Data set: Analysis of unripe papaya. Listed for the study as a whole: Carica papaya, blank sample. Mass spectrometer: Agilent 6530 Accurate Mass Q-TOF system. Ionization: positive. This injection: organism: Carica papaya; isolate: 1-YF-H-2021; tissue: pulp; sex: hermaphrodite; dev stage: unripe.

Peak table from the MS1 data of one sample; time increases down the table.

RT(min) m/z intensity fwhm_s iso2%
34.06 786.587 1.3e3 20 -
34.07 172.097 2.7e3 22 -
34.09 358.294 1.9e3 17 -
34.09 794.564 1.6e3 20 -
34.09 261.109 2.4e3 9 -
34.10 806.571 2.6e3 31 -
34.10 312.359 2.6e3 2 -
34.10 814.493 1.9e3 28 -
34.10 613.479 1.4e3 6 -
34.11 240.134 1.4e3 5 -
34.12 304.247 2.2e3 7 -
34.12 130.051 1.9e3 3 -
34.13 228.196 2.9e3 14 -
34.13 544.454 1.3e3 14 -
34.14 613.479 1.3e3 8 -
34.15 807.574 1.4e3 19 -
34.16 813.488 3.2e3 29 -
34.16 798.520 2.7e3 28 -
34.20 521.271 2.7e3 5 -
34.21 249.111 1.5e3 5 -
34.21 534.281 2.1e3 5 -
34.22 589.290 2.2e3 5 -
34.22 590.306 1.8e3 5 -
34.22 112.086 1.4e3 20 -
34.22 584.482 1.7e3 8 -
34.22 575.500 1.5e3 35 -
34.22 611.177 1.6e3 3 -
34.23 172.101 2.0e3 2 -
34.23 405.299 1.8e3 11 -
34.24 427.369 1.4e3 4 -
34.24 130.050 1.8e3 11 -
34.24 449.330 1.3e3 7 -
34.26 281.265 3.2e3 9 -
34.26 172.096 2.2e3 2 -
34.26 612.180 1.4e3 15 -
34.27 422.342 1.4e3 3 -
34.28 387.309 1.4e3 7 -
34.29 405.305 1.9e3 6 -
34.29 261.109 2.6e3 12 -
34.29 441.307 1.4e3 5 -
34.30 427.305 2.5e3 9 -
34.31 199.168 2.1e3 14 -
34.31 544.451 1.4e3 4 -
34.32 172.098 2.6e3 10 -
34.32 544.456 1.5e3 2 -
34.33 304.295 1.4e3 8 -
34.34 380.335 1.5e3 4 -
34.35 275.256 2.7e3 10 -
34.35 614.480 1.3e3 14 -
34.36 441.304 1.7e3 2 -
34.36 336.310 1.5e3 22 -
34.36 392.288 1.3e3 2 -
34.38 449.330 1.4e3 2 -
34.39 465.125 1.5e3 4 -
34.39 427.308 1.5e3 5 -
34.40 371.100 2.6e3 6 -
34.40 447.116 1.6e3 4 -
34.40 446.119 2.2e3 5 -
34.40 223.063 1.9e3 3 -
34.40 369.425 1.6e3 15 -
34.40 494.170 1.4e3 2 -
34.40 240.130 1.4e3 3 -
34.41 464.130 2.1e3 5 -
34.41 441.297 1.9e3 4 -
34.41 297.081 2.4e3 4 -
34.42 427.372 1.4e3 8 -
34.42 304.296 1.3e3 3 -
34.44 398.231 1.7e3 29 -
34.44 528.410 1.3e3 8 -
34.46 421.321 2.2e3 15 -
34.46 205.085 1.8e3 24 -
34.46 419.473 1.5e3 3 -
34.46 441.302 1.8e3 2 -
34.46 122.095 1.4e3 12 -
34.46 797.533 1.4e3 2 -
34.48 279.225 1.5e3 5 -
34.48 127.147 1.3e3 10 -
34.49 427.371 1.4e3 4 -
34.49 804.551 1.5e3 64 -
34.49 226.179 2.7e3 9 -
34.49 806.564 1.4e3 9 -
34.50 172.096 2.5e3 5 -
34.50 240.129 1.3e3 4 -
34.52 228.195 3.4e3 22 -
34.52 230.246 1.3e3 20 -
34.52 172.100 2.6e3 3 -
34.52 205.084 1.7e3 11 -
34.52 350.322 1.5e3 16 -
34.52 392.286 1.4e3 22 -
34.53 130.050 2.2e3 25 -
34.53 449.334 1.3e3 4 -
34.53 281.261 1.3e3 8 -
34.53 441.302 1.8e3 7 -
34.54 452.324 2.0e3 20 -
34.54 342.398 2.1e3 8 -
34.55 244.189 1.4e3 11 -
34.55 449.328 1.4e3 11 -
34.56 304.296 1.3e3 18 -
34.56 452.337 1.9e3 4 -
34.56 526.429 1.4e3 9 -
34.56 158.082 1.4e3 8 -
34.57 353.324 1.4e3 3 -
34.59 205.087 1.4e3 2 -
34.59 353.320 2.0e3 5 -
34.59 427.311 1.3e3 6 -
34.60 427.372 1.4e3 8 -
34.61 398.232 2.0e3 7 -
34.63 410.372 1.7e3 7 -
34.64 261.109 2.5e3 13 -
34.64 228.197 2.4e3 5 -
34.64 441.304 1.9e3 2 -
34.65 193.143 1.3e3 9 -
34.66 575.501 1.3e3 6 -
34.67 404.160 1.3e3 6 -
34.68 452.329 1.6e3 4 -
34.73 251.046 1.3e3 3 -
34.75 452.327 2.2e3 4 -
34.75 193.138 1.4e3 2 -
34.76 482.402 2.5e3 15 -
34.77 283.171 1.5e3 5 -
34.77 205.084 1.5e3 2 -
34.78 205.086 1.5e3 4 -
34.78 760.569 1.3e3 29 -
34.78 193.129 2.1e3 3 -
34.78 268.262 1.8e3 8 -
34.78 245.116 1.5e3 5 -
34.78 281.157 1.4e3 3 -
34.78 545.456 1.3e3 11 -
34.78 281.153 1.6e3 2 -
34.79 137.060 2.4e3 5 -
34.79 441.306 1.5e3 9 -
34.80 405.298 2.5e3 38 -
34.80 226.178 1.7e3 10 -
34.80 776.573 1.3e3 17 -
34.82 343.210 2.7e3 5 -
34.83 172.098 3.1e3 19 -
34.83 228.195 3.6e3 27 -
34.83 427.374 1.7e3 4 -
34.84 261.109 1.5e3 4 -
34.85 244.189 2.0e3 8 -
34.85 304.297 1.3e3 7 -
34.85 256.262 3.5e3 5 -
34.85 438.376 3.2e3 14 -
34.85 312.361 2.7e3 72 -
34.85 419.473 2.2e3 3 -
34.85 207.162 1.5e3 6 -
34.85 453.322 1.4e3 11 -
34.85 448.357 1.4e3 10 -
34.86 130.051 2.0e3 23 -
34.86 193.143 1.3e3 48 -
34.86 163.130 3.9e3 16 -
34.86 172.096 2.6e3 3 -
34.87 114.091 1.8e3 29 -
34.87 244.191 1.5e3 4 -
34.89 352.313 1.4e3 1 -
34.89 427.313 1.5e3 5 -
34.91 261.109 1.9e3 21 -
34.92 151.096 1.7e3 17 -
34.93 230.246 1.4e3 29 -
34.95 172.097 2.2e3 11 -
34.95 127.072 1.6e3 23 -
34.95 275.164 1.5e3 27 -
34.95 544.454 2.8e3 50 -
34.95 612.181 2.1e3 55 -
34.95 427.373 1.5e3 6 -
34.95 333.299 2.0e3 11 -
34.96 394.350 3.5e3 14 -
34.96 392.288 1.4e3 12 -
34.97 452.326 1.9e3 8 -
34.98 207.159 1.4e3 10 -
34.98 545.455 1.3e3 4 -
34.99 796.582 1.3e3 24 -
34.99 352.315 1.3e3 6 -
35.00 306.299 1.8e3 4 -
35.01 427.374 1.4e3 2 -
35.02 172.099 1.9e3 2 -
35.02 205.085 1.4e3 8 -
35.02 457.272 1.6e3 16 -
35.02 450.355 3.2e3 41 -
35.02 289.270 2.2e3 13 -
35.03 107.070 2.9e3 13 -
35.03 611.182 2.5e3 81 -
35.04 405.299 1.5e3 16 -
35.05 200.163 1.5e3 5 -
35.06 419.472 2.4e3 5 -
35.07 163.130 3.8e3 35 -
35.08 306.297 1.6e3 7 -
35.12 226.179 1.5e3 25 -
35.13 172.097 2.3e3 34 -
35.13 230.246 1.4e3 9 -
35.15 59.056 1.6e3 3 -
35.15 419.475 2.4e3 3 -
35.15 449.327 1.3e3 3 -
35.15 366.407 1.7e3 22 -
35.16 441.300 2.8e3 23 -
35.16 511.518 1.5e3 4 -
35.17 127.147 1.3e3 7 -
35.18 205.084 1.5e3 9 -
35.18 179.069 1.3e3 6 -
35.19 759.569 2.8e3 19 -
